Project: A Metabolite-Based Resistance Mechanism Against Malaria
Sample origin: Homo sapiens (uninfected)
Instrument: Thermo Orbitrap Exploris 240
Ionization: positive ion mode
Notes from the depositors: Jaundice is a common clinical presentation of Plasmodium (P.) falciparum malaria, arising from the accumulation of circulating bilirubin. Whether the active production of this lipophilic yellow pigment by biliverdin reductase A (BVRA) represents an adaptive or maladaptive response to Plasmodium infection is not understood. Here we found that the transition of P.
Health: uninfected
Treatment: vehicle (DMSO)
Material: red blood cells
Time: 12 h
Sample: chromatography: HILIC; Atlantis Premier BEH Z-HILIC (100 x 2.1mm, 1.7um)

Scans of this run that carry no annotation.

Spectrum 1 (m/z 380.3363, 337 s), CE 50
MZ=53.4526|INT=76  MZ=56.1932|INT=78  MZ=63.6569|INT=80  MZ=65.8480|INT=83  MZ=68.9072|INT=89  MZ=72.9165|INT=97  MZ=251.8117|INT=100

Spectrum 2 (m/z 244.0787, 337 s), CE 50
MZ=59.7709|INT=60  MZ=94.5791|INT=74  MZ=112.0508|INT=100  MZ=184.4375|INT=59

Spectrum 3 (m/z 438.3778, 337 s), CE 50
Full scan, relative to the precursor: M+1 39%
MZ=55.0849|INT=41  MZ=79.0331|INT=54  MZ=89.0599|INT=100  MZ=128.0389|INT=42  MZ=412.7955|INT=60

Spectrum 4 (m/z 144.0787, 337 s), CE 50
MZ=58.0651|INT=100  MZ=84.0807|INT=84  MZ=102.0548|INT=14  MZ=144.0781|INT=8

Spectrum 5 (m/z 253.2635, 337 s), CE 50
MZ=57.2386|INT=31  MZ=62.7336|INT=28  MZ=73.4905|INT=31  MZ=106.8998|INT=28  MZ=253.2660|INT=100

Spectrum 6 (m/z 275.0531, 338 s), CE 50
MZ=99.0873|INT=64  MZ=132.1023|INT=82  MZ=144.1019|INT=100  MZ=172.0808|INT=63

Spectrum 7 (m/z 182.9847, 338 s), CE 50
MZ=63.9246|INT=70  MZ=113.9635|INT=100  MZ=118.9815|INT=77

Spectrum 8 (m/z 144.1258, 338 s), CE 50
MZ=58.0651|INT=100  MZ=84.0807|INT=75  MZ=102.0549|INT=13

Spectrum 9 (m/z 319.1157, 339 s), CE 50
MZ=63.8499|INT=38  MZ=70.2384|INT=39  MZ=86.0964|INT=44  MZ=86.4928|INT=42  MZ=88.2006|INT=40  MZ=92.4454|INT=40  MZ=113.3403|INT=44  MZ=121.2219|INT=40  MZ=124.3691|INT=39  MZ=176.1288|INT=100

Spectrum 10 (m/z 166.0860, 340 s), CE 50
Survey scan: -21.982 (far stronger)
MZ=58.0649|INT=6  MZ=100.1122|INT=13  MZ=120.0808|INT=64  MZ=166.0840|INT=100

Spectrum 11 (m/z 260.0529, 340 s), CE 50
MZ=103.2107|INT=93  MZ=118.0337|INT=100  MZ=189.6918|INT=91

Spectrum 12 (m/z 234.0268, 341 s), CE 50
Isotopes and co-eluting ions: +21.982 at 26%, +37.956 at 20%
MZ=51.9615|INT=89  MZ=62.0266|INT=87  MZ=65.3485|INT=100  MZ=68.2501|INT=82  MZ=69.4014|INT=91  MZ=91.5808|INT=91  MZ=178.3741|INT=87
